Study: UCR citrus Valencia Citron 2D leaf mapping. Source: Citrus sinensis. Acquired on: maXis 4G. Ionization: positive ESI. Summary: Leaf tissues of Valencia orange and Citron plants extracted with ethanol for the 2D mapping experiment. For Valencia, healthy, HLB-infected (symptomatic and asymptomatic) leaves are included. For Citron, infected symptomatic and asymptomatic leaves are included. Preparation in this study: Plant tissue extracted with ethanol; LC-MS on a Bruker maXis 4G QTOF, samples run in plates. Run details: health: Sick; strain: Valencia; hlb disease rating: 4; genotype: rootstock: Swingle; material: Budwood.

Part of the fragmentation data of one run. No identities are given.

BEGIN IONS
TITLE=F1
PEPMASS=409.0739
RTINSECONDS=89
409.073 999
177.054 377
233.033 278
199.037 256
145.029 140
229.107 138
167.070 114
254.996 112
245.106 101
324.997 97
175.016 88
238.098 72
231.056 68
326.102 68
END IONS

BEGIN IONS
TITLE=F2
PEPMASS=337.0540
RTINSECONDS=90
337.053 999
265.028 36
85.029 31
132.049 31
234.999 31
177.057 29
147.040 28
187.024 26
234.107 25
129.102 24
243.043 24
139.112 22
159.028 22
221.095 22
END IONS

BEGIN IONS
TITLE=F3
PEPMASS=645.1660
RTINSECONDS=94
331.100 999
105.033 155
332.110 131
297.061 129
162.058 67
333.104 66
177.057 63
334.044 59
484.965 53
621.019 51
569.093 50
337.098 49
259.105 47
495.178 47
END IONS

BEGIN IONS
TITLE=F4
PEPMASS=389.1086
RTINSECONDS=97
177.055 999
145.030 187
249.076 139
207.063 109
178.059 98
147.029 67
165.055 57
103.038 44
189.041 41
END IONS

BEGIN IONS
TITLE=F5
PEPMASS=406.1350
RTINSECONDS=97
177.054 999
145.029 183
178.061 118
141.057 42
117.032 41
END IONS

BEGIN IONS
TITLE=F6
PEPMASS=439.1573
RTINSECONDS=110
439.159 999
177.053 176
204.066 48
327.222 48
437.107 48
278.076 44
202.091 40
301.110 40
426.672 37
88.100 35
200.107 35
209.109 35
436.180 35
134.064 34
END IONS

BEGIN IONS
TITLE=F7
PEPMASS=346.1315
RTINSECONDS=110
225.113 999
195.102 952
181.085 412
226.116 122
123.048 97
164.085 85
325.115 83
177.052 79
243.180 73
276.120 65
336.111 65
201.113 63
182.083 61
147.046 55
END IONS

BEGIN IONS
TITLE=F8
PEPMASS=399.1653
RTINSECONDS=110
163.075 999
131.048 416
177.056 263
148.051 239
163.053 134
145.034 115
237.111 115
189.044 113
319.997 99
171.148 94
85.030 89
165.080 89
354.135 86
280.107 83
END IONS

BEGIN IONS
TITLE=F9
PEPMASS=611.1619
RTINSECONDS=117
611.157 999
593.145 335
341.070 306
177.053 294
311.056 256
395.059 249
419.072 247
491.121 245
353.063 233
594.154 231
371.083 197
497.107 197
342.070 161
473.096 159
END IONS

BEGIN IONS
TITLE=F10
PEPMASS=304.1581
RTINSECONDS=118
177.055 999
145.028 256
149.058 63
114.102 58
248.129 43
290.148 42
END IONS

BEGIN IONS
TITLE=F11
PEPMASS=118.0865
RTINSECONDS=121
118.085 999
118.064 140
117.962 123
118.036 111
117.978 94
END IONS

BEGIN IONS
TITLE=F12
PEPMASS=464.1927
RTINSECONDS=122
151.039 999
464.188 961
285.133 377
121.064 201
211.097 182
295.084 176
161.058 146
152.106 138
161.134 111
280.082 104
169.051 100
153.110 93
152.044 92
136.042 89
END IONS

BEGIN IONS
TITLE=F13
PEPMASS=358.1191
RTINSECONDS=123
358.117 999
289.053 818
287.037 801
197.119 525
177.057 195
245.065 195
290.052 187
271.039 164
179.109 158
147.051 126
93.066 115
243.043 115
216.955 109
315.038 100
END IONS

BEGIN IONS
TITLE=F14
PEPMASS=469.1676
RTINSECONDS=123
469.163 999
127.039 191
315.124 188
232.068 183
289.050 175
202.089 165
317.087 115
467.196 112
271.120 102
401.143 99
262.045 97
177.054 94
404.106 94
103.037 86
END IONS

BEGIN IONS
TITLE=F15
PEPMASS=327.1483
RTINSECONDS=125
205.123 999
167.070 673
223.133 673
297.113 629
285.111 366
239.069 350
255.067 315
259.084 264
123.115 259
203.039 256
206.127 244
271.101 240
315.052 212
149.061 208
END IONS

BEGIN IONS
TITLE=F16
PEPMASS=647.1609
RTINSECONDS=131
647.164 999
629.150 405
527.118 172
644.151 169
355.078 146
625.174 124
644.657 101
611.136 100
630.150 98
407.076 88
557.127 84
367.077 77
635.150 73
337.098 72
END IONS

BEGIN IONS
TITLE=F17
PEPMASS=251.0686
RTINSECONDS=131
206.081 999
120.081 606
188.072 269
128.047 169
234.082 144
147.066 136
146.062 109
206.041 101
197.044 76
235.078 70
192.017 62
95.080 55
120.043 55
166.089 55
END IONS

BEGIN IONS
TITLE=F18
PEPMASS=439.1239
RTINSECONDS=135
151.039 999
313.088 241
127.039 185
169.050 165
295.079 140
152.043 118
201.166 88
125.061 75
145.050 60
189.150 53
171.140 47
135.119 47
289.050 41
436.715 41
END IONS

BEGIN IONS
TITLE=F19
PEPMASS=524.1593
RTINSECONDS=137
209.082 999
192.077 674
191.070 556
167.069 486
207.062 475
219.070 412
177.056 395
385.132 388
180.077 381
249.077 321
522.237 300
179.074 238
341.136 224
210.086 206
END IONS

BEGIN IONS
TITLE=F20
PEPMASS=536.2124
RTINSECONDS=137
207.065 999
536.212 470
355.116 429
518.202 403
150.093 387
175.038 348
201.057 174
152.073 173
247.131 172
325.110 161
519.206 139
147.043 132
177.056 114
170.080 101
END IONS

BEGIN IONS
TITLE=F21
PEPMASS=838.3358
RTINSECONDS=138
838.335 999
225.099 312
257.139 190
810.334 109
181.049 89
588.236 77
314.146 73
791.053 71
133.066 69
197.099 69
576.172 66
820.330 64
673.736 62
81.034 60
END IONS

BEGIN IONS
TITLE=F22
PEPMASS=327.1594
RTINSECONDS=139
327.159 999
239.069 255
285.114 167
271.100 129
297.112 129
253.086 114
211.078 91
261.019 84
254.091 76
240.080 74
243.047 71
297.051 69
217.049 64
272.104 60
END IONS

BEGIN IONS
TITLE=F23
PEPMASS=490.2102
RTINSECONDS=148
177.056 999
490.215 615
487.215 453
207.061 387
259.097 308
145.052 205
152.102 192
471.202 179
443.207 175
243.157 149
129.068 146
145.032 146
303.103 142
316.065 136
END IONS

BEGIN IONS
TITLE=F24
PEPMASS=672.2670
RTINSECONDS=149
347.077 999
177.055 904
672.264 407
348.081 176
121.066 171
654.252 133
332.053 120
339.111 108
178.059 80
624.251 76
145.031 74
325.110 73
655.265 73
138.090 71
END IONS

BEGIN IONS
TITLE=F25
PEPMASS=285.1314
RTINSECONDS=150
285.132 999
273.061 94
243.051 78
186.022 71
240.043 66
264.090 66
266.176 66
191.069 64
221.039 64
130.077 59
181.081 59
250.185 59
239.153 57
137.105 54
END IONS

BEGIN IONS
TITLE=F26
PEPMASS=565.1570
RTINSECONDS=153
224.106 999
565.151 556
207.065 431
242.117 362
433.112 339
313.072 295
337.107 238
397.090 173
105.034 149
415.105 143
367.077 138
369.120 132
175.040 124
209.079 114
END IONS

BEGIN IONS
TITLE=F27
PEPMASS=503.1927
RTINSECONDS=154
177.055 999
326.139 914
145.028 260
137.059 189
327.142 117
323.130 115
311.125 107
251.106 78
344.149 77
206.116 71
150.091 62
341.137 61
279.097 53
501.158 50
END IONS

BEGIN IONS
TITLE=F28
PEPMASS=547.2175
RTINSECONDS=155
247.132 999
177.055 497
409.175 495
265.141 256
547.221 243
145.028 216
544.232 189
487.200 176
433.168 172
451.177 172
248.140 155
391.179 134
377.162 130
165.092 126
END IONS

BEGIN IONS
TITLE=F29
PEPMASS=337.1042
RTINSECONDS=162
337.101 999
167.073 233
177.051 206
335.166 95
238.992 86
268.061 82
207.082 79
213.044 77
244.061 72
279.035 68
100.072 66
249.100 66
273.025 66
156.979 63
END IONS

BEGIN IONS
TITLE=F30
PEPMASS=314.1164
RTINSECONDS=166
149.061 999
147.044 302
296.127 183
137.057 172
150.061 158
137.134 148
151.039 148
157.104 120
312.143 120
257.083 113
312.173 102
105.033 98
280.110 98
191.024 95
END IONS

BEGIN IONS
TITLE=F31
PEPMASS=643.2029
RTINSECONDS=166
355.119 999
201.057 616
356.117 451
177.053 389
347.076 386
325.104 383
326.110 335
179.069 310
334.062 213
162.067 181
267.123 173
213.053 165
137.062 159
293.085 146
END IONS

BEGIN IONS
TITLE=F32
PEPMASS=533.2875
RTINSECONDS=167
207.066 999
533.286 432
175.040 200
369.122 134
177.055 87
145.030 68
147.043 63
208.070 58
179.069 47
160.078 43
201.055 41
337.104 40
END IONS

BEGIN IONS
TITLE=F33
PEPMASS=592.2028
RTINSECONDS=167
326.139 999
177.055 589
207.065 269
178.055 193
592.199 112
145.028 88
190.088 86
206.120 81
337.099 79
145.064 77
175.036 77
287.069 77
327.139 76
344.150 60
END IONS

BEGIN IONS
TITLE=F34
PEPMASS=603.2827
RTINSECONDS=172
459.164 999
603.278 722
335.093 684
367.119 593
474.207 565
201.054 540
301.072 487
337.105 396
441.154 363
213.055 355
146.061 307
249.111 307
320.069 281
177.058 243
END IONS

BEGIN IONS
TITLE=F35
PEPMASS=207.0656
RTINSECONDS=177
207.067 999
175.041 394
147.047 117
182.060 86
135.049 70
179.067 68
148.045 64
137.061 59
101.057 52
152.004 52
165.049 52
164.999 49
123.102 46
167.103 46
END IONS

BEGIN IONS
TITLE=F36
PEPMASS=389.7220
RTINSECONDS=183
389.723 999
375.723 178
340.204 148
86.097 128
185.104 120
159.093 108
354.201 96
298.164 68
376.220 54
237.134 49
254.162 44
132.085 44
340.710 35
354.703 34
END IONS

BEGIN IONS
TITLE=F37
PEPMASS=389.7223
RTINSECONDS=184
389.723 999
375.727 197
86.096 74
340.706 74
340.204 72
376.230 67
354.203 58
130.064 46
354.701 37
165.090 36
237.133 36
351.217 34
207.098 34
107.048 31
END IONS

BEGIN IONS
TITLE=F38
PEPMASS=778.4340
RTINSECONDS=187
778.436 999
334.192 41
177.052 39
750.442 39
212.138 38
577.280 37
493.275 33
351.217 32
167.069 30
237.137 29
401.125 23
776.260 22
307.196 22
422.258 22
END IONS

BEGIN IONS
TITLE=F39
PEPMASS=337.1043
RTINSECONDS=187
337.104 999
318.085 75
177.059 70
317.084 68
238.026 66
325.020 66
248.071 59
262.243 57
153.006 55
296.078 54
211.095 50
321.097 46
189.054 45
275.059 43
END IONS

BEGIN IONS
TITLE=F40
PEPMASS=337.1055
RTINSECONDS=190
337.101 999
127.035 117
280.068 77
207.062 74
147.129 72
177.057 70
335.136 59
203.184 57
209.131 51
249.054 51
294.099 51
325.115 51
161.059 49
231.060 47
END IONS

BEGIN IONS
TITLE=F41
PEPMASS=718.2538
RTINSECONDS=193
209.081 999
387.145 848
191.070 390
151.040 299
388.146 225
137.059 172
181.050 111
177.055 109
223.044 102
163.075 100
210.083 85
417.158 82
355.119 69
330.103 66
END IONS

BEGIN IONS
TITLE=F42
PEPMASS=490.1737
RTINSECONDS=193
177.054 999
145.028 304
137.058 183
337.111 178
325.108 165
224.108 155
146.034 89
259.101 88
294.087 78
305.087 78
355.118 75
201.056 74
229.087 72
178.061 68
END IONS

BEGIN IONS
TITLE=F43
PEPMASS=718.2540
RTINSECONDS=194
209.080 999
387.146 750
191.071 412
388.147 215
177.054 210
417.154 179
718.256 127
151.039 126
181.055 123
355.112 115
137.058 97
192.078 91
179.070 73
229.090 68
END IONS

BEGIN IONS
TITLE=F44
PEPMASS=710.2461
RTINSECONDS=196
153.055 999
468.131 595
500.157 595
530.165 544
501.158 384
531.162 218
353.101 202
323.092 201
177.054 165
440.132 147
390.115 141
391.104 135
207.067 130
306.053 125
END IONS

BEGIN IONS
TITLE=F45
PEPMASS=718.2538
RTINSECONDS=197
387.144 999
209.080 787
191.070 439
355.119 189
151.040 178
137.059 172
325.109 162
388.144 131
177.055 123
263.094 88
192.073 83
718.246 82
210.082 80
223.042 80
END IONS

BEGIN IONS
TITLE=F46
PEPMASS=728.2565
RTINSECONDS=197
530.169 999
500.157 658
153.051 486
353.102 400
325.106 374
468.132 358
531.168 303
501.158 229
321.071 224
207.071 222
469.138 181
137.063 174
355.105 174
177.055 157
END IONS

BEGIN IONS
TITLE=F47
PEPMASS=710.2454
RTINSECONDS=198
177.056 999
694.251 547
326.136 394
355.120 374
468.121 330
207.062 323
530.164 287
325.107 197
500.156 197
516.127 180
695.255 165
175.046 158
356.123 158
201.054 153
END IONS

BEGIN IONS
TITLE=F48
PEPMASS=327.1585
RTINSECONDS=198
327.162 999
239.068 404
271.097 249
133.027 196
285.111 194
297.113 185
241.054 153
325.109 122
205.059 106
259.099 102
269.075 102
211.079 98
285.934 92
182.090 88
END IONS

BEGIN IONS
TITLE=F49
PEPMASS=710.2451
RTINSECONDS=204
153.055 999
500.159 764
468.129 490
530.167 410
293.082 275
501.168 239
353.104 230
351.087 182
469.134 165
512.155 132
265.081 117
250.059 106
252.080 105
321.073 102
END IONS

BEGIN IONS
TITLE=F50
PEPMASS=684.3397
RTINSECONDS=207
684.341 999
120.082 635
183.149 503
356.195 383
205.048 343
146.060 284
369.105 226
309.126 219
355.126 208
265.139 186
401.126 186
211.135 182
181.057 164
263.135 160
END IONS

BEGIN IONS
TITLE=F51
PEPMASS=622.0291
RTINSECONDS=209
622.032 999
355.119 634
207.066 322
517.167 223
137.059 135
540.007 122
247.927 86
325.113 86
177.057 82
176.084 80
311.945 80
263.074 79
235.114 77
99.047 73
END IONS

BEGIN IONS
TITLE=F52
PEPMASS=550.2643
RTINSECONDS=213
515.228 999
161.060 519
419.209 407
469.227 288
516.232 210
437.200 197
391.196 185
455.214 176
515.181 176
161.098 168
241.122 165
413.196 163
167.072 159
359.179 157
END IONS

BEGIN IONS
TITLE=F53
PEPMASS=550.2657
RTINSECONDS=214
515.226 999
161.059 476
437.202 415
419.211 407
469.228 348
411.219 330
455.201 279
359.183 271
339.125 254
153.056 238
369.167 233
389.120 223
516.249 218
121.068 182
END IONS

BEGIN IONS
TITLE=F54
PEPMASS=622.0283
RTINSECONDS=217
622.032 999
539.992 109
377.656 94
337.105 91
207.066 87
563.246 66
271.911 64
391.078 64
307.100 62
558.007 61
378.154 58
487.165 58
232.976 56
177.051 55
END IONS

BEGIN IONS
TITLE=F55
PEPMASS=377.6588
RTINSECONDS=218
377.660 999
362.653 114
369.165 78
348.143 53
363.151 41
305.139 39
353.652 33
203.071 33
182.074 31
282.084 30
251.111 29
240.124 28
330.665 27
303.125 25
END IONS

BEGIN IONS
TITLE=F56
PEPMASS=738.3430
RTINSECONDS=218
738.345 999
736.364 93
735.349 80
708.350 72
207.067 68
720.339 64
710.363 59
702.324 45
355.115 44
735.843 43
378.165 39
377.655 36
735.240 33
680.340 32
END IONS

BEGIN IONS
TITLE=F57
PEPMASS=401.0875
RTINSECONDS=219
105.033 999
298.075 136
337.123 125
399.166 107
338.083 104
249.092 99
328.087 99
258.007 97
371.121 97
81.072 86
268.280 86
323.090 86
109.100 81
279.133 81
END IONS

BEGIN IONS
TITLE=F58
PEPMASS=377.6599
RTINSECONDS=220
369.165 999
150.074 814
345.150 703
354.662 703
281.124 666
180.076 647
211.099 629
163.039 592
296.112 592
259.068 555
313.014 555
359.653 555
360.152 555
354.141 518
END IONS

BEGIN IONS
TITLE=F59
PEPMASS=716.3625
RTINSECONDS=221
716.358 999
337.109 441
254.111 267
177.053 244
335.093 230
629.279 225
201.058 220
332.059 216
699.230 216
485.118 197
698.359 192
305.087 188
629.336 178
649.099 178
END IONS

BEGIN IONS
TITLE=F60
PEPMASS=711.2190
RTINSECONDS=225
405.117 999
711.214 707
375.075 493
406.125 300
163.071 266
290.056 266
131.050 253
147.043 210
305.091 171
325.108 167
281.120 159
203.105 154
389.972 150
603.024 150
END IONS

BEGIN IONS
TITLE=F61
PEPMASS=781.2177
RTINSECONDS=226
331.082 999
781.216 320
316.060 225
332.084 177
317.062 74
167.073 56
145.055 55
331.020 46
333.093 40
END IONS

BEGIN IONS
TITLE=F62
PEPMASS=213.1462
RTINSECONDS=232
213.145 999
195.125 115
84.964 77
149.055 54
133.016 46
174.066 42
185.017 40
143.992 38
162.008 38
135.113 28
END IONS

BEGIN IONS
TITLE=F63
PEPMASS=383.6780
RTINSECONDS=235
383.677 999
374.671 117
375.175 68
368.674 34
354.670 23
369.173 23
361.673 18
375.674 16
252.107 15
312.151 15
199.038 15
313.139 14
237.125 14
107.049 14
END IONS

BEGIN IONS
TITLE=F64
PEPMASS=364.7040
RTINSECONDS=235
86.096 999
136.078 155
87.100 141
311.176 110
242.100 104
224.107 99
167.087 86
339.163 86
308.138 84
244.089 80
328.054 80
176.041 75
321.196 73
185.133 71
END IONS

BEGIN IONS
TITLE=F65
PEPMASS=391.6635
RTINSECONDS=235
391.663 999
382.654 202
334.156 108
360.147 94
360.654 88
369.154 79
383.160 79
377.159 73
334.117 63
312.081 62
269.073 59
192.008 58
368.663 55
131.052 48
END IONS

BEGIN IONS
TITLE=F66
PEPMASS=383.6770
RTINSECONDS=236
383.677 999
374.671 111
368.674 57
375.171 51
360.676 24
369.681 24
313.143 23
370.173 20
130.068 18
304.136 18
375.676 16
242.081 15
267.137 12
355.179 12
END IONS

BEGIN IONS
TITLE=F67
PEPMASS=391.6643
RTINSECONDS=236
391.663 999
382.666 191
130.065 183
383.163 107
383.654 84
136.078 80
338.998 80
357.150 76
289.051 72
251.042 64
149.023 62
378.126 62
360.152 60
222.076 58
END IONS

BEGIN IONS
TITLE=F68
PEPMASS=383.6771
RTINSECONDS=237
383.677 999
374.675 108
130.065 102
313.139 90
368.664 55
312.154 41
314.148 41
318.091 36
369.169 35
346.947 33
131.069 32
217.093 32
327.129 30
369.672 30
END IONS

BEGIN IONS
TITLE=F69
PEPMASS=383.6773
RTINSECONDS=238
383.680 999
313.140 185
130.067 179
153.054 155
354.673 155
374.677 131
339.131 115
308.119 103
317.138 103
375.173 100
367.126 97
187.025 94
381.237 94
279.089 91
END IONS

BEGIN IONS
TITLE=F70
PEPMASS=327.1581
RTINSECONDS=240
327.155 999
271.097 320
285.112 159
241.052 151
239.072 149
260.100 80
287.042 78
243.849 72
297.114 66
203.035 64
80.945 62
271.051 60
320.085 60
201.019 58
END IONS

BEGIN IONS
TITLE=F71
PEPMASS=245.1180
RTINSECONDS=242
245.120 999
189.056 185
159.051 162
189.007 143
229.083 139
186.197 134
141.073 130
128.058 125
230.094 102
174.096 79
195.066 79
END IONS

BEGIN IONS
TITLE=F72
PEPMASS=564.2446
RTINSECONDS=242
564.245 999
337.108 320
487.197 274
505.206 272
445.181 226
311.165 195
427.176 171
446.178 169
195.110 164
406.183 151
317.155 142
305.155 134
441.194 134
469.185 131
END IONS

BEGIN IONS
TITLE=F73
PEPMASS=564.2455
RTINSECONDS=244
564.246 999
337.102 385
445.192 330
409.168 305
487.193 260
505.206 243
207.069 222
304.135 212
221.083 205
433.163 191
149.096 187
227.105 187
451.186 187
561.189 184
END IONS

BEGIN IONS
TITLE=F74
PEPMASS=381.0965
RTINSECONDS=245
260.270 999
366.068 736
238.900 649
221.110 613
271.078 578
313.138 578
248.036 543
310.081 543
205.074 491
178.110 473
289.037 473
337.176 473
325.122 455
222.064 438
END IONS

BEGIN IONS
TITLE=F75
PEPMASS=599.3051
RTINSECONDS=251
513.267 999
599.304 752
514.268 324
338.105 299
417.160 247
507.867 184
125.061 170
171.089 151
514.305 147
504.875 133
99.079 125
541.283 125
379.849 122
581.254 118
END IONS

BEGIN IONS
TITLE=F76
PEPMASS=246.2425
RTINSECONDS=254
246.245 999
189.052 68
131.050 60
229.079 46
228.233 45
235.024 36
221.023 30
115.074 28
183.011 28
88.074 27
154.990 27
222.960 24
133.068 21
171.077 21
END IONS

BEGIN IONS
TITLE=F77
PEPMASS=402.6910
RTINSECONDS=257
402.691 999
130.064 192
338.167 30
274.132 27
164.068 25
310.113 23
336.152 23
372.126 23
205.074 23
303.062 23
391.168 23
270.119 22
355.029 21
395.681 21
END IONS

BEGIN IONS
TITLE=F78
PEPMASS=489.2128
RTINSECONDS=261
489.206 999
487.192 388
161.061 381
443.197 314
427.211 307
177.058 274
259.094 257
471.198 224
453.192 194
219.067 180
219.100 177
411.199 177
355.122 174
209.097 160
END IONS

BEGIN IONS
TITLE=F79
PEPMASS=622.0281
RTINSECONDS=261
622.028 999
540.017 104
269.935 98
322.192 96
455.987 94
177.054 90
238.061 87
137.057 85
365.125 75
186.963 71
259.117 71
457.979 69
331.970 63
169.105 61
END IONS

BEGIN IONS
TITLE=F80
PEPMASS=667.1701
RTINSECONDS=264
177.055 999
145.028 170
337.102 112
177.025 86
178.062 61
299.156 58
109.098 57
117.031 52
179.064 52
345.168 50
273.068 48
324.086 47
475.979 47
613.464 47
END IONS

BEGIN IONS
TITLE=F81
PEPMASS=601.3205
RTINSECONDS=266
601.320 999
515.283 688
516.287 115
497.267 97
455.259 93
345.239 63
317.058 62
480.836 57
421.196 56
243.173 51
162.008 50
518.083 48
337.180 47
498.272 47
END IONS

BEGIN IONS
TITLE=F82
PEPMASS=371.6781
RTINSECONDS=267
371.676 999
349.662 119
340.655 82
350.166 59
327.650 57
335.667 35
297.116 32
362.668 32
229.102 26
341.160 25
271.103 24
217.093 22
339.665 22
295.129 20
END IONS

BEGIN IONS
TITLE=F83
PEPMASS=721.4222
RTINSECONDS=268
704.402 999
705.401 531
682.357 324
221.128 156
591.309 131
563.313 121
708.372 114
686.382 113
555.291 98
573.309 94
687.388 89
419.231 87
654.366 71
676.424 69
END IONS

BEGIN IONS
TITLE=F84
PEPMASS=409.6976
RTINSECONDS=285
409.698 999
130.067 104
396.200 50
345.163 46
357.651 31
331.676 30
287.084 29
246.076 25
208.034 23
258.082 23
278.111 23
313.146 23
326.155 23
224.032 22
END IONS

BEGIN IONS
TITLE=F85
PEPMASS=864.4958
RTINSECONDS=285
864.497 999
337.185 471
521.311 294
620.382 291
450.274 282
424.258 180
338.183 175
422.275 162
694.413 150
240.133 132
765.428 123
766.403 118
337.093 116
581.304 114
END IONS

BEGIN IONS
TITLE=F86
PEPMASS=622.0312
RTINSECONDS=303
622.031 999
558.009 107
372.159 80
477.977 67
365.096 63
193.053 53
576.920 52
373.283 50
404.872 50
257.078 48
393.444 48
100.948 47
456.789 47
557.040 47
END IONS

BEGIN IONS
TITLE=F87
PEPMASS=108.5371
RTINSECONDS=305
96.010 999
87.005 780
105.013 437
99.947 281
END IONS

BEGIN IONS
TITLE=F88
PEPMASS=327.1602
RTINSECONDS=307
327.157 999
271.099 335
239.074 225
131.049 217
297.109 149
165.091 127
285.109 101
253.090 94
259.095 77
211.067 72
243.062 66
171.084 64
243.096 63
265.043 61
END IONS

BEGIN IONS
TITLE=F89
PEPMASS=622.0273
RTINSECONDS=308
622.030 999
540.011 120
337.105 72
415.817 65
92.108 62
331.953 52
442.862 51
186.963 48
380.867 48
413.978 48
131.086 43
137.135 43
263.951 43
310.949 42
END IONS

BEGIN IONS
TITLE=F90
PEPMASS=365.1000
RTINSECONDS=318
365.098 999
335.052 171
350.072 76
231.133 51
336.055 43
173.987 42
118.968 36
312.333 35
245.119 34
323.164 34
155.975 32
175.081 32
183.045 32
317.120 32
END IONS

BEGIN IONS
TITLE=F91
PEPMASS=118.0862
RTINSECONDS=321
118.088 999
85.941 69
END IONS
